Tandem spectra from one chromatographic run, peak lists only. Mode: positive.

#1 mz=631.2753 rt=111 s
BEGIN PEAKS
  84.077 [0.13]
  116.066 [0.13]
  245.123 [0.15]
  263.104 [1.00]
  264.113 [0.19]
  349.203 [0.13]
  351.968 [0.15]
  409.140 [0.14]
  441.197 [0.14]
  628.336 [0.13]
END PEAKS

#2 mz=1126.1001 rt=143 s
BEGIN PEAKS
  144.078 [0.16]
  188.068 [0.42]
  189.075 [0.11]
  205.096 [1.00]
  228.080 [0.10]
  367.174 [0.09]
  826.737 [0.12]
  879.275 [0.10]
  922.015 [0.12]
  923.009 [0.13]
END PEAKS

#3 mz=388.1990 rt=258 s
BEGIN PEAKS
  116.070 [0.37]
  171.148 [0.59]
  255.061 [0.39]
  297.142 [0.55]
  311.139 [0.47]
  345.674 [0.38]
  346.669 [0.43]
  360.157 [0.42]
  368.675 [1.00]
  384.652 [0.39]
END PEAKS

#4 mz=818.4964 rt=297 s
BEGIN PEAKS
  183.144 [0.14]
  213.119 [0.14]
  216.142 [0.13]
  244.139 [0.15]
  246.156 [0.15]
  334.149 [0.13]
  344.177 [0.26]
  376.230 [0.15]
  473.276 [1.00]
  474.282 [0.24]
END PEAKS

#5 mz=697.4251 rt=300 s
BEGIN PEAKS
  120.077 [0.22]
  135.005 [0.15]
  195.111 [0.18]
  217.131 [0.15]
  225.163 [0.23]
  308.169 [0.15]
  441.435 [0.15]
  446.218 [0.15]
  473.272 [1.00]
  474.284 [0.27]
END PEAKS

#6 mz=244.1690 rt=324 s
BEGIN PEAKS
  130.064 [0.17]
  158.061 [0.09]
  159.068 [1.00]
  160.073 [0.20]
  172.077 [0.42]
  173.081 [0.14]
  184.076 [0.31]
  185.079 [0.13]
  242.155 [0.11]
  244.170 [0.48]
END PEAKS

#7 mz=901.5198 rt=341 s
BEGIN PEAKS
  97.103 [0.16]
  176.058 [0.13]
  263.103 [0.13]
  325.212 [0.12]
  325.275 [1.00]
  326.275 [0.16]
  326.323 [0.13]
  462.285 [0.12]
  575.501 [0.12]
  775.001 [0.13]
END PEAKS

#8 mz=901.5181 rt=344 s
BEGIN PEAKS
  135.001 [0.12]
  325.271 [1.00]
  325.306 [0.14]
  326.278 [0.12]
  417.994 [0.12]
  426.494 [0.12]
  674.707 [0.13]
  697.027 [0.14]
  715.462 [0.14]
  721.489 [0.12]
END PEAKS

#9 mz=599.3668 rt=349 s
BEGIN PEAKS
  152.077 [0.16]
  168.848 [0.15]
  199.069 [0.14]
  228.129 [0.15]
  299.256 [1.00]
  305.116 [0.15]
  320.074 [0.13]
  362.678 [0.14]
  387.023 [0.14]
  505.128 [0.21]
END PEAKS

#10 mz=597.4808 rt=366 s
BEGIN PEAKS
  120.088 [0.13]
  195.981 [0.08]
  267.064 [0.08]
  310.233 [1.00]
  310.275 [0.09]
  311.237 [0.31]
  326.213 [0.08]
  371.029 [0.09]
  437.195 [0.26]
  438.191 [0.19]
END PEAKS

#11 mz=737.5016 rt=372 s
BEGIN PEAKS
  247.124 [0.11]
  324.137 [0.12]
  373.993 [0.12]
  431.257 [0.11]
  437.094 [0.12]
  437.193 [0.87]
  437.244 [0.18]
  438.196 [0.28]
  446.848 [0.13]
  737.498 [1.00]
END PEAKS

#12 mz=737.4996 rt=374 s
BEGIN PEAKS
  257.098 [0.16]
  270.193 [0.15]
  315.203 [0.14]
  325.320 [0.14]
  326.210 [0.14]
  329.958 [0.14]
  361.007 [0.16]
  536.930 [0.15]
  560.463 [0.14]
  737.500 [1.00]
END PEAKS

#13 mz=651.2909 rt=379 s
BEGIN PEAKS
  151.149 [0.19]
  155.011 [0.40]
  224.921 [0.15]
  247.057 [0.24]
  309.001 [0.17]
  325.271 [1.00]
  326.282 [0.24]
  382.301 [0.17]
  511.997 [0.17]
  649.417 [0.36]
END PEAKS

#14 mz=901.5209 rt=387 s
BEGIN PEAKS
  151.010 [0.15]
  155.008 [0.14]
  169.014 [0.12]
  316.068 [0.14]
  325.273 [1.00]
  326.276 [0.18]
  413.168 [0.13]
  497.190 [0.13]
  760.020 [0.12]
  865.047 [0.12]
END PEAKS

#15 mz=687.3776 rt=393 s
BEGIN PEAKS
  129.125 [0.18]
  317.138 [0.19]
  335.153 [0.24]
  353.166 [0.25]
  354.165 [0.15]
  409.190 [1.00]
  410.188 [0.34]
  419.165 [0.14]
  461.205 [0.13]
  595.332 [0.12]
END PEAKS

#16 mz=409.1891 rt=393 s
BEGIN PEAKS
  107.050 [0.13]
  110.074 [0.12]
  130.046 [0.12]
  136.074 [0.15]
  215.112 [0.13]
  317.139 [0.25]
  326.131 [0.14]
  335.151 [1.00]
  336.155 [0.37]
  353.165 [0.19]
END PEAKS

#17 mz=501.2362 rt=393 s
BEGIN PEAKS
  103.036 [0.13]
  317.141 [0.30]
  335.153 [1.00]
  336.157 [0.35]
  353.161 [0.36]
  354.162 [0.17]
  371.162 [0.20]
  409.189 [0.97]
  410.197 [0.22]
  475.204 [0.13]
END PEAKS

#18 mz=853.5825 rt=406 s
BEGIN PEAKS
  60.933 [0.11]
  169.015 [0.11]
  208.963 [0.11]
  226.112 [0.12]
  316.182 [0.11]
  343.075 [0.12]
  551.509 [0.11]
  794.238 [0.10]
  847.016 [0.11]
  853.590 [1.00]
END PEAKS

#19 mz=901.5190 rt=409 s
BEGIN PEAKS
  155.844 [0.12]
  206.197 [0.15]
  325.271 [1.00]
  325.320 [0.13]
  326.276 [0.55]
  327.079 [0.14]
  583.434 [0.14]
  631.095 [0.13]
  897.556 [0.12]
  898.498 [0.14]
END PEAKS

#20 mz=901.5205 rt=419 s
BEGIN PEAKS
  155.008 [0.09]
  175.132 [0.08]
  207.160 [0.08]
  309.011 [0.09]
  325.274 [1.00]
  326.277 [0.26]
  326.346 [0.09]
  327.285 [0.13]
  525.239 [0.09]
  700.768 [0.08]
END PEAKS

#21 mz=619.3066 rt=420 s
BEGIN PEAKS
  147.083 [0.15]
  182.163 [0.11]
  233.164 [0.14]
  263.010 [0.11]
  314.081 [0.12]
  375.279 [0.12]
  459.467 [0.11]
  499.351 [0.11]
  504.258 [0.12]
  619.309 [1.00]
END PEAKS

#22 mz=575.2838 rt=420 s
BEGIN PEAKS
  109.065 [0.11]
  223.062 [0.10]
  250.926 [0.11]
  297.117 [0.10]
  324.226 [0.11]
  325.277 [0.10]
  419.267 [0.21]
  463.293 [0.10]
  487.231 [0.22]
  575.282 [1.00]
END PEAKS

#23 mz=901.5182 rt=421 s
BEGIN PEAKS
  293.932 [0.11]
  296.110 [0.11]
  300.164 [0.12]
  309.022 [0.10]
  317.072 [0.10]
  325.272 [1.00]
  326.275 [0.34]
  363.049 [0.11]
  367.232 [0.10]
  722.985 [0.14]
END PEAKS

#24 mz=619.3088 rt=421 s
BEGIN PEAKS
  195.006 [0.09]
  267.198 [0.10]
  293.094 [0.10]
  293.227 [0.10]
  363.076 [0.11]
  375.221 [0.11]
  377.252 [0.15]
  425.760 [0.10]
  527.008 [0.12]
  619.310 [1.00]
END PEAKS

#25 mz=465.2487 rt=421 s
BEGIN PEAKS
  99.988 [0.09]
  154.956 [0.12]
  165.015 [0.10]
  171.032 [0.09]
  305.968 [0.11]
  315.188 [0.11]
  385.293 [1.00]
  386.295 [0.40]
  389.237 [0.09]
  443.229 [0.10]
END PEAKS

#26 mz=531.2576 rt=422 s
BEGIN PEAKS
  133.088 [0.11]
  193.065 [0.12]
  277.082 [0.11]
  339.289 [0.11]
  351.164 [0.15]
  405.017 [0.13]
  411.303 [0.13]
  451.288 [0.16]
  521.160 [0.13]
  531.260 [1.00]
END PEAKS

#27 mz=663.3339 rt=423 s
BEGIN PEAKS
  149.035 [0.08]
  151.008 [0.08]
  201.076 [0.08]
  281.100 [0.08]
  368.345 [0.08]
  493.739 [0.09]
  506.176 [0.08]
  549.482 [0.08]
  661.450 [0.48]
  663.339 [1.00]
END PEAKS

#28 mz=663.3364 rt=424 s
BEGIN PEAKS
  84.080 [0.06]
  215.751 [0.06]
  340.154 [0.05]
  363.288 [0.06]
  404.938 [0.06]
  516.094 [0.06]
  521.047 [0.05]
  543.385 [0.06]
  661.444 [0.17]
  663.333 [1.00]
END PEAKS

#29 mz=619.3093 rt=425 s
BEGIN PEAKS
  144.991 [0.04]
  184.133 [0.06]
  247.012 [0.04]
  279.210 [0.05]
  363.110 [0.04]
  462.994 [0.04]
  499.354 [0.05]
  551.300 [0.04]
  617.380 [0.04]
  619.310 [1.00]
END PEAKS

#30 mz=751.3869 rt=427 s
BEGIN PEAKS
  90.977 [0.11]
  313.366 [0.11]
  339.157 [0.14]
  357.213 [0.11]
  474.160 [0.11]
  509.450 [0.13]
  581.318 [0.13]
  650.454 [0.19]
  731.181 [0.11]
  751.385 [1.00]
END PEAKS

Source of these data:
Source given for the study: Homo sapiens
Instrument: maXis
Preparation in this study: Isolates grown on Todd Hewitt agar plates, extracted and analyzed by LC-MS on a maXis qTOF.
Material: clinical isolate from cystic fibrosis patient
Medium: Todd Hewitt agar
Study: CF Strains Todd Hewitt Agar
